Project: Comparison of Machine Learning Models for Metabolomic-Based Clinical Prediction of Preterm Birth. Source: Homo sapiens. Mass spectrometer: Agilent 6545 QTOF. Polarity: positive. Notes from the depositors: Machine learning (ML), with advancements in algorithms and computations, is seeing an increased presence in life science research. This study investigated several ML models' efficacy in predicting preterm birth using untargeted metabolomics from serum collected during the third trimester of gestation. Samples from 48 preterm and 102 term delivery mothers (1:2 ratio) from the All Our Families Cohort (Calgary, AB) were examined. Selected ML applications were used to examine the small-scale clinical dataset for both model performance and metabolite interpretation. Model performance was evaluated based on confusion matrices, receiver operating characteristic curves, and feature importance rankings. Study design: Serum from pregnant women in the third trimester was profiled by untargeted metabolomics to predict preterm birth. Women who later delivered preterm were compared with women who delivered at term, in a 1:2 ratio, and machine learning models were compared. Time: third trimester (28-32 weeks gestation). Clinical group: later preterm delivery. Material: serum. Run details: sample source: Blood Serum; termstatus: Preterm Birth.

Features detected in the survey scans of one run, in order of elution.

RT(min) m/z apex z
1.94 269.185 9.7e2 -
1.94 269.112 8.5e2 -
1.94 189.123 7.2e2 -
1.95 202.038 8.3e2 -
1.96 90.091 3.3e3 -
1.96 184.058 2.6e3 -
1.96 217.038 8.7e2 -
1.96 78.520 7.7e2 -
1.96 100.075 4.4e3 1
1.96 181.057 1.3e3 -
1.96 276.131 1.1e3 -
1.96 303.103 9.9e2 -
1.97 159.076 7.1e2 -
1.98 167.031 4.2e3 -
1.98 184.094 1.5e3 -
1.98 232.087 1.0e3 -
1.98 257.147 8.5e2 -
1.98 167.002 8.4e2 -
1.98 277.058 1.0e3 -
1.98 93.010 7.2e2 -
1.99 172.133 4.3e3 -
1.99 167.056 7.6e2 -
1.99 139.033 2.8e3 -
1.99 113.523 1.7e3 -
1.99 186.081 1.5e3 -
2.00 204.123 3.4e3 1
2.00 273.093 1.8e3 -
2.00 245.063 8.6e2 -
2.01 183.062 2.4e3 -
2.01 247.072 2.2e3 -
2.01 418.191 3.1e3 1
2.01 223.082 1.9e3 -
2.01 182.078 1.8e3 -
2.01 211.093 8.2e2 -
2.02 190.143 9.4e2 -
2.02 249.096 7.8e2 -
2.02 153.052 7.7e2 -
2.03 162.091 3.9e3 1
2.03 217.154 9.2e2 -
2.03 213.092 8.2e2 -
2.03 253.117 2.3e3 1
2.04 88.076 8.8e2 -
2.04 239.077 2.8e3 -
2.05 185.039 8.2e2 -
2.05 261.058 8.7e2 -
2.07 83.085 1.4e3 -
2.07 201.073 2.2e3 -
2.08 262.127 1.1e3 -
2.08 170.154 7.8e2 -
2.09 188.128 1.4e3 -
2.09 321.141 1.0e3 -
2.09 122.096 2.0e3 -
2.09 144.047 1.1e3 -
2.10 180.063 1.1e3 -
2.10 141.958 5.3e3 -
2.12 159.065 1.1e3 -
2.14 198.073 3.2e3 -
2.15 187.093 1.9e3 -
2.16 166.047 1.1e3 -
2.18 289.124 2.6e3 -
2.18 191.078 2.5e3 -
2.19 305.119 8.2e2 -
2.19 227.052 4.8e3 1
2.19 259.114 7.3e2 -
2.20 101.059 1.5e3 -
2.21 186.073 8.1e2 -
2.21 179.029 8.8e2 -
2.21 196.027 8.3e2 -
2.21 78.004 7.5e2 -
2.22 167.056 9.9e2 -
2.22 293.029 7.2e2 -
2.23 271.047 1.2e3 -
2.23 210.112 9.0e2 -
2.23 201.007 8.3e2 -
2.23 172.074 8.3e2 -
2.23 437.075 8.1e2 -
2.23 139.036 4.2e3 -
2.23 98.518 2.6e3 -
2.23 240.083 1.8e3 -
2.23 263.020 1.2e3 -
2.23 267.133 9.0e2 -
2.23 124.530 8.5e2 -
2.23 56.964 7.4e2 -
2.24 277.065 4.1e3 1
2.24 136.028 2.3e3 -
2.24 170.051 7.9e2 -
2.24 212.000 1.7e3 -
2.25 214.106 7.7e2 -
2.25 158.117 7.5e2 -
2.26 204.123 2.5e3 1
2.26 98.059 1.1e3 -
2.26 120.042 8.9e2 -
2.30 247.128 1.1e3 -
2.32 216.068 4.3e3 1
2.32 238.050 3.6e3 1
2.33 138.054 1.9e3 -
2.33 214.076 1.5e3 -
2.35 182.985 1.3e3 -
2.35 156.063 7.4e2 -
2.36 127.039 1.6e3 -
2.36 152.069 2.3e3 -
2.37 155.068 8.0e2 -
2.37 237.119 7.5e2 -
2.38 149.020 4.0e3 1
2.38 145.035 8.7e2 -
2.39 171.062 5.5e3 1
2.41 211.094 9.9e2 -
2.41 367.148 7.8e2 -
2.41 111.091 2.8e3 -
2.41 229.104 1.2e3 -
2.42 242.099 1.9e3 -
2.42 157.096 5.0e3 -
2.42 166.122 7.2e2 -
2.43 246.102 9.1e2 -
2.44 136.075 1.4e3 -
2.45 334.172 1.5e3 1
2.45 188.127 1.2e3 -
2.46 192.065 1.5e3 -
2.46 163.034 3.3e3 -
2.46 138.091 3.2e3 1
2.46 202.143 2.8e3 1
2.46 164.068 8.2e2 -
2.47 188.093 7.3e2 -
2.47 94.065 9.7e2 -
2.47 224.126 7.6e2 -
2.48 223.082 1.3e3 -
2.48 210.095 8.0e2 -
2.50 275.109 3.8e3 -
2.50 256.115 8.2e2 -
2.50 365.166 8.1e2 -
2.51 226.104 1.4e3 -
2.51 181.058 9.2e2 -
2.52 287.109 9.6e2 -
2.53 283.164 2.3e3 -
2.53 172.096 1.9e3 -
2.53 118.065 1.9e3 -
2.54 257.098 9.0e2 -
2.54 210.049 4.4e3 -
2.55 324.160 2.2e3 -
2.55 250.038 1.5e3 -
2.55 91.054 5.6e3 -
2.55 167.067 3.2e3 -
2.55 119.072 1.7e3 -
2.55 471.229 1.2e3 1
2.56 188.068 5.4e3 1
2.56 77.038 4.8e3 -
2.56 243.083 3.2e3 -
2.56 105.069 1.7e3 -
2.56 296.079 1.1e3 -
2.56 225.123 9.6e2 -
2.56 102.046 2.8e3 -
2.56 93.070 2.6e3 -
2.56 282.118 1.8e3 1
2.56 191.079 1.2e3 -
2.56 105.044 8.3e2 -
2.57 279.130 1.3e3 -
2.58 328.138 3.1e3 -
2.58 175.107 1.4e3 -
2.59 310.127 1.0e3 -
2.60 189.043 3.1e3 1
2.60 87.080 1.3e3 -
2.60 118.046 1.6e3 -
2.60 247.113 7.8e2 -
2.61 185.078 4.5e3 1
2.61 92.535 1.2e3 -
2.61 265.153 7.5e2 -
2.63 184.027 1.1e3 -
2.65 203.052 1.7e3 -
2.65 211.057 1.3e3 -
2.66 159.065 1.1e3 -
2.67 90.028 8.9e2 -
2.67 114.091 2.8e3 -
2.68 90.091 4.7e3 -
2.68 99.044 8.3e2 -
2.68 115.023 7.6e2 -
2.69 173.080 4.1e3 -
2.69 204.123 3.7e3 1
2.69 240.101 8.0e2 -
2.70 261.058 1.7e3 -
2.71 285.177 3.0e3 -
2.71 239.077 1.0e3 -
2.73 192.062 5.8e3 1
2.74 231.083 2.1e3 -
2.74 233.099 9.9e2 -
2.75 187.094 2.4e3 -
2.75 180.101 1.1e3 -
2.76 225.074 7.9e2 -
2.77 181.094 1.8e3 -
2.77 122.964 1.6e3 -
2.78 89.507 5.8e3 -
2.78 326.242 1.3e3 -
2.78 186.073 1.1e3 -
2.78 261.120 3.0e3 -
2.79 205.044 2.4e3 -
2.79 240.122 1.6e3 -
2.79 166.048 7.2e2 -
2.79 117.102 7.2e2 -
2.80 164.068 2.6e3 1
2.81 125.986 4.7e3 -
2.81 193.094 9.5e2 -
